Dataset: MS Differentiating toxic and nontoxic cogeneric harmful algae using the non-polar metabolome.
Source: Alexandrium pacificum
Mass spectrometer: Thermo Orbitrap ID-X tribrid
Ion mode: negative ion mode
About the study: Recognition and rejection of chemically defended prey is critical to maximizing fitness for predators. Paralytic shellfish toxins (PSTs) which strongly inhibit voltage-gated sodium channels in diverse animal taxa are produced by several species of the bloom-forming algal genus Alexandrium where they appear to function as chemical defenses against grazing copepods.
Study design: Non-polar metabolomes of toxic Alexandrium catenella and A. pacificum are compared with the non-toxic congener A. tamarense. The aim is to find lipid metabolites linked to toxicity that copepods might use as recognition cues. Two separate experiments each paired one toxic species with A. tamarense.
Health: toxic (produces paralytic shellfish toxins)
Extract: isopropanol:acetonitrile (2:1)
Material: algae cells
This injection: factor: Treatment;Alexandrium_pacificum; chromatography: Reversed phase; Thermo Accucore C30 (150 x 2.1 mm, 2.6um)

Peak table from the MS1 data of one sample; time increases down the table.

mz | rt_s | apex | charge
1007.612 | 286 | 1.9e5 | -
939.911 | 286 | 1.2e5 | 1
924.657 | 287 | 5.8e5 | 1
709.505 | 287 | 5.3e5 | 1
1161.976 | 287 | 4.1e5 | 1
855.537 | 287 | 3.8e5 | 1
565.456 | 287 | 3.4e5 | 1
654.531 | 287 | 2.6e5 | 1
686.477 | 287 | 1.8e5 | 1
867.545 | 287 | 1.8e5 | 1
563.504 | 287 | 1.5e5 | -
523.474 | 287 | 1.5e5 | -
1008.615 | 287 | 1.4e5 | -
1240.021 | 287 | 1.3e5 | 1
1085.945 | 287 | 1.2e5 | 1
676.484 | 288 | 6.3e5 | -
699.476 | 288 | 4.1e5 | 1
752.515 | 288 | 3.1e5 | -
649.614 | 288 | 2.9e5 | -
627.464 | 288 | 2.2e5 | 1
823.482 | 288 | 1.5e5 | -
789.529 | 288 | 1.1e5 | 1
684.524 | 288 | 4.5e5 | 1
963.626 | 288 | 2.3e5 | 1
745.468 | 288 | 2.2e5 | 1
679.624 | 288 | 2.1e5 | -
853.620 | 288 | 1.7e5 | 1
633.473 | 288 | 1.5e5 | 1
923.525 | 288 | 1.2e5 | -
754.464 | 288 | 1.1e5 | -
816.540 | 288 | 1.1e5 | 1
975.955 | 289 | 4.1e5 | 1
769.547 | 289 | 3.8e5 | 1
979.667 | 289 | 2.8e5 | 1
830.592 | 289 | 2.7e5 | 1
917.544 | 289 | 1.8e5 | 1
567.510 | 289 | 1.8e5 | -
493.463 | 289 | 1.8e5 | 1
893.544 | 289 | 1.7e5 | 1
841.657 | 289 | 1.6e5 | -
1249.942 | 289 | 1.5e5 | 1
765.636 | 289 | 1.2e5 | -
1325.974 | 289 | 1.1e5 | 1
661.614 | 289 | 3.6e5 | 1
636.521 | 289 | 3.4e5 | 1
663.630 | 289 | 2.9e5 | 1
705.640 | 289 | 1.7e5 | -
844.594 | 289 | 1.1e5 | -
842.555 | 290 | 6.1e5 | 1
820.317 | 290 | 2.1e5 | 1
555.441 | 290 | 2.0e5 | 1
659.489 | 290 | 1.5e5 | -
689.500 | 290 | 1.5e5 | -
693.640 | 290 | 1.5e5 | 1
1083.700 | 290 | 1.4e5 | 1
1275.959 | 290 | 1.2e5 | 1
566.478 | 290 | 4.9e5 | 1
581.457 | 290 | 2.9e5 | 1
637.461 | 290 | 2.0e5 | 1
513.457 | 290 | 1.8e5 | -
549.490 | 290 | 1.7e5 | -
998.514 | 290 | 1.1e5 | 1
702.500 | 291 | 4.1e5 | -
650.617 | 291 | 1.2e5 | -
677.515 | 292 | 4.6e5 | 1
729.531 | 292 | 3.3e5 | 1
771.484 | 292 | 2.2e5 | 1
845.688 | 292 | 1.6e5 | 1
903.582 | 293 | 5.8e5 | 1
949.572 | 293 | 1.2e5 | 1
971.569 | 293 | 1.2e5 | 1
825.565 | 293 | 2.8e5 | 1
259.002 | 293 | 1.5e5 | -
899.514 | 293 | 1.2e5 | 1
750.529 | 295 | 4.1e5 | 1
1013.550 | 295 | 2.0e5 | 1
606.510 | 295 | 1.4e5 | 1
829.543 | 295 | 1.1e5 | -
159.975 | 296 | 4.7e5 | -
624.520 | 296 | 2.7e5 | 1
775.508 | 296 | 1.3e5 | -
1107.703 | 296 | 1.2e5 | 1
749.492 | 296 | 1.1e5 | -
156.981 | 297 | 1.7e5 | -
991.631 | 297 | 1.7e5 | 1
614.492 | 297 | 1.3e5 | -
810.276 | 297 | 6.2e5 | 1
739.516 | 297 | 1.2e5 | -
856.571 | 297 | 1.1e5 | 1
652.484 | 298 | 3.7e5 | 1
627.464 | 298 | 2.0e5 | 1
666.531 | 298 | 1.7e5 | 1
212.911 | 298 | 1.3e5 | -
829.522 | 298 | 1.2e5 | -
895.646 | 298 | 1.1e5 | 1
168.836 | 298 | 1.2e5 | -
721.468 | 298 | 1.1e5 | 1
945.662 | 298 | 1.1e5 | -
1285.762 | 299 | 1.7e5 | 1
709.505 | 299 | 2.2e5 | 1
